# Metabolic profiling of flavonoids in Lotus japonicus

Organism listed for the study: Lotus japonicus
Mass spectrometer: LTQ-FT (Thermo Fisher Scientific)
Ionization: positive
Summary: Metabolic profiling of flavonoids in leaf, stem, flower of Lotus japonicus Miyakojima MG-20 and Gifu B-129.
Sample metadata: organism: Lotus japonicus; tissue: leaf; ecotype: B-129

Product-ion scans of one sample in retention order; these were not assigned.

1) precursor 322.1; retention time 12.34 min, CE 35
>30%: m/z 193.1
5-30%: m/z 158.0	176.0	194.1
<5%: m/z 175.0	233.2	304.2

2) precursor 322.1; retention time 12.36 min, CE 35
>30%: m/z 193.0
5-30%: m/z 158.1	176.0	194.1	304.1
<5%: m/z 175.1	233.0

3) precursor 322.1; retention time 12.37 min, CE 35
>30%: m/z 193.0
5-30%: m/z 158.1	176.1	194.1	304.1
<5%: m/z 175.1	233.0

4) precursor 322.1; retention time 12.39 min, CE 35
>30%: m/z 193.1
5-30%: m/z 176.0	194.1	304.1
<5%: m/z 158.0	175.1	233.1

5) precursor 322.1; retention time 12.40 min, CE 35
>30%: m/z 193.0
5-30%: m/z 158.1	176.0	194.0	233.0	304.1
<5%: m/z 175.1

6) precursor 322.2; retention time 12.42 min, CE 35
>30%: m/z 193.0
5-30%: m/z 158.1	176.0	194.1	304.1
<5%: m/z 175.0	233.1

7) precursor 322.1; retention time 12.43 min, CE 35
>30%: m/z 193.0
5-30%: m/z 158.1	176.0	194.1	304.2
<5%: m/z 175.1	233.0

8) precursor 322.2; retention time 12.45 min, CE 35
>30%: m/z 193.0
5-30%: m/z 158.0	176.0	194.0	304.1
<5%: m/z 175.1	233.0

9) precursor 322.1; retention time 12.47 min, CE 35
>30%: m/z 193.1
5-30%: m/z 158.1	176.1	194.2
<5%: m/z 175.1	233.2	304.2

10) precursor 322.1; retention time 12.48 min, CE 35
>30%: m/z 193.1
5-30%: m/z 158.0	176.1	194.2	304.1
<5%: m/z 175.1	233.0

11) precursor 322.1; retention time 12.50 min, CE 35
>30%: m/z 193.0
5-30%: m/z 176.0	194.0	304.1
<5%: m/z 158.0	175.1	233.1

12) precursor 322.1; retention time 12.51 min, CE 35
>30%: m/z 193.1
5-30%: m/z 158.0	176.0	194.2	304.0
<5%: m/z 175.0	233.1

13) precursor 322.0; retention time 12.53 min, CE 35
>30%: m/z 193.0
5-30%: m/z 158.0	176.1	194.1	304.1
<5%: m/z 233.0

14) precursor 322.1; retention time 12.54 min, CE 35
>30%: m/z 193.0
5-30%: m/z 158.1	176.1	194.1	304.1
<5%: m/z 175.1	233.1

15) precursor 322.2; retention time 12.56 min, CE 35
>30%: m/z 193.1
5-30%: m/z 176.0	194.2	304.1
<5%: m/z 158.0	175.0	233.1

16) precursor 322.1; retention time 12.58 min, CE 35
>30%: m/z 193.0
5-30%: m/z 158.1	176.0	194.1	233.1	304.1
<5%: m/z 175.1

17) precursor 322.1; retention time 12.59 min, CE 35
>30%: m/z 193.1
5-30%: m/z 158.1	176.0	194.2	304.2
<5%: m/z 175.1	233.1

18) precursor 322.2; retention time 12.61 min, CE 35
>30%: m/z 193.1
5-30%: m/z 158.1	176.1	194.1	233.1	304.2

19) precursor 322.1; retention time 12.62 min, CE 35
>30%: m/z 193.1
5-30%: m/z 176.0	194.1
<5%: m/z 158.1	175.0	233.1	304.2

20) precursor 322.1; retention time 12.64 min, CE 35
>30%: m/z 193.0
5-30%: m/z 158.0	176.1	194.0	304.1
<5%: m/z 175.1	233.1

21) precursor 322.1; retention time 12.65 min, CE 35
>30%: m/z 193.1
5-30%: m/z 158.0	176.0	194.2	304.1
<5%: m/z 175.1	233.0

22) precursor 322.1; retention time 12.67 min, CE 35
>30%: m/z 193.0
5-30%: m/z 158.1	176.1	194.1	304.1
<5%: m/z 175.1	233.1

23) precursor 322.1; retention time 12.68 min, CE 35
>30%: m/z 193.1
5-30%: m/z 158.1	176.0	194.2	304.2
<5%: m/z 175.1	233.1

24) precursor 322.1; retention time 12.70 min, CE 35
>30%: m/z 193.0
5-30%: m/z 176.0	194.1	304.1
<5%: m/z 158.0	175.1	233.1

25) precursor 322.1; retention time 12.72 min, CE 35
>30%: m/z 193.1
5-30%: m/z 158.1	176.0	194.1	304.1
<5%: m/z 175.0	233.2

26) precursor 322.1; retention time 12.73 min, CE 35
>30%: m/z 193.1
5-30%: m/z 158.1	176.0	194.1	304.1
<5%: m/z 175.1	233.1

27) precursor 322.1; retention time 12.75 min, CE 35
>30%: m/z 193.1
5-30%: m/z 158.1	176.0	194.1	233.1	304.1
<5%: m/z 175.0

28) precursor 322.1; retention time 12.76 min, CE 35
>30%: m/z 193.0
5-30%: m/z 158.0	176.1	194.1	304.2
<5%: m/z 175.0	233.1

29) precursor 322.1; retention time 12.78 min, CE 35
>30%: m/z 193.0
5-30%: m/z 176.0	194.0	304.1
<5%: m/z 158.0	175.1	233.1

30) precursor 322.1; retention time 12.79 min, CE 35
>30%: m/z 193.1
5-30%: m/z 176.0	194.2	233.0	304.2
<5%: m/z 158.0	175.1

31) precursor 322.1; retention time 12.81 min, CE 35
>30%: m/z 193.1
5-30%: m/z 158.1	176.0	194.2	304.1
<5%: m/z 175.1	233.2

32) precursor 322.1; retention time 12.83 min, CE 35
>30%: m/z 193.1
5-30%: m/z 158.0	176.0	194.1	304.1
<5%: m/z 175.0	233.1

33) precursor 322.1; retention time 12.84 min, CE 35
>30%: m/z 193.0
5-30%: m/z 158.1	176.1	194.0	304.1
<5%: m/z 175.1	233.1

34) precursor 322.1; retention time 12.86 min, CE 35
>30%: m/z 193.1
5-30%: m/z 158.0	176.0	194.1	304.1
<5%: m/z 175.1	233.1

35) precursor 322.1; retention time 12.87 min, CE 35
>30%: m/z 193.1
5-30%: m/z 158.0	176.0	194.1	233.1	304.1
<5%: m/z 175.1

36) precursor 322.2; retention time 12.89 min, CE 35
>30%: m/z 193.1
5-30%: m/z 176.0	194.2	304.0
<5%: m/z 158.0	175.1	233.1

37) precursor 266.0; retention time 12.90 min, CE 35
>30%: m/z 249.1

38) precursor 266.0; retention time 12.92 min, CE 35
>30%: m/z 249.0
<5%: m/z 190.9

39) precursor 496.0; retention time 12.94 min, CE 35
>30%: m/z 322.2	367.1
5-30%: m/z 193.1	323.1	368.2
<5%: m/z 158.1	176.1

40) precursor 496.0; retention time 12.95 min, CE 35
>30%: m/z 322.1	367.0
5-30%: m/z 193.1	323.1	368.2
<5%: m/z 176.0	407.2

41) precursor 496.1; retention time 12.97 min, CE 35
>30%: m/z 322.1	367.1
5-30%: m/z 193.1	323.1	368.2
<5%: m/z 176.2

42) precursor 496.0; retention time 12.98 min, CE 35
>30%: m/z 322.1	367.0
5-30%: m/z 193.1	323.1	368.1
<5%: m/z 158.1	176.1	349.1	407.1

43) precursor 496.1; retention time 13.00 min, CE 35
>30%: m/z 322.1	367.1
5-30%: m/z 193.0	323.2	368.1
<5%: m/z 194.1

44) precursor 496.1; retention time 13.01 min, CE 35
>30%: m/z 322.1	367.1
5-30%: m/z 193.1	323.3	368.2
<5%: m/z 158.1	176.2

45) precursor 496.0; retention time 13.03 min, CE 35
>30%: m/z 322.1	367.1
5-30%: m/z 193.1	323.1	368.2
<5%: m/z 158.1

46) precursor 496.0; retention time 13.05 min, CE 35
>30%: m/z 322.1	367.1
5-30%: m/z 193.0	323.1	368.2
<5%: m/z 158.0	176.2

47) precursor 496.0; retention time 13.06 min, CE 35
>30%: m/z 322.1	367.1
5-30%: m/z 193.1	323.2	368.1
<5%: m/z 407.2

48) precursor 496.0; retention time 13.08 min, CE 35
>30%: m/z 322.1	367.1
5-30%: m/z 193.1	323.2	368.2
<5%: m/z 176.1	194.2	407.0

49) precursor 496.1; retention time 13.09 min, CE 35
>30%: m/z 322.2	367.1
5-30%: m/z 193.1	323.1	368.2
<5%: m/z 158.1	176.0	407.3

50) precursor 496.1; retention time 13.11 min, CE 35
>30%: m/z 322.1	367.0
5-30%: m/z 193.0	323.1	368.2
<5%: m/z 158.1	176.1

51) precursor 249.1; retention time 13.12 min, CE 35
>30%: m/z 115.0	173.0
5-30%: m/z 101.0	117.1	174.9
<5%: m/z 174.0	231.1

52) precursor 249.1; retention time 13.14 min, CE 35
>30%: m/z 115.0	173.1
5-30%: m/z 101.1	117.0	175.1
<5%: m/z 133.1	174.1	231.0

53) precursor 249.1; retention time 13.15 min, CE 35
>30%: m/z 114.9	173.0
5-30%: m/z 101.0	117.0	175.1
<5%: m/z 133.0	174.0	231.0

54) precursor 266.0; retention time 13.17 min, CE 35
>30%: m/z 249.1
<5%: m/z 168.0	191.2	192.2	243.2

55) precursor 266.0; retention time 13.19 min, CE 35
>30%: m/z 249.0
5-30%: m/z 192.1	243.1
<5%: m/z 168.1	191.0

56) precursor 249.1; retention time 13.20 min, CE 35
>30%: m/z 115.0	173.0
5-30%: m/z 101.1	117.0	174.1	175.0
<5%: m/z 231.0

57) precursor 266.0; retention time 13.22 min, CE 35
>30%: m/z 249.1
<5%: m/z 191.1	192.1	243.1	248.1

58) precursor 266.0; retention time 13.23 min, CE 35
>30%: m/z 249.2
5-30%: m/z 243.2	248.6
<5%: m/z 191.2	192.1	200.9	257.1

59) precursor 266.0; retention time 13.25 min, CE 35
>30%: m/z 249.0
5-30%: m/z 191.2	243.2
<5%: m/z 168.1	190.3	192.2	256.9

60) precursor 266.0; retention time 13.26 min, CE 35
>30%: m/z 249.1
5-30%: m/z 192.1	248.5
<5%: m/z 168.0	190.4	191.2	243.2
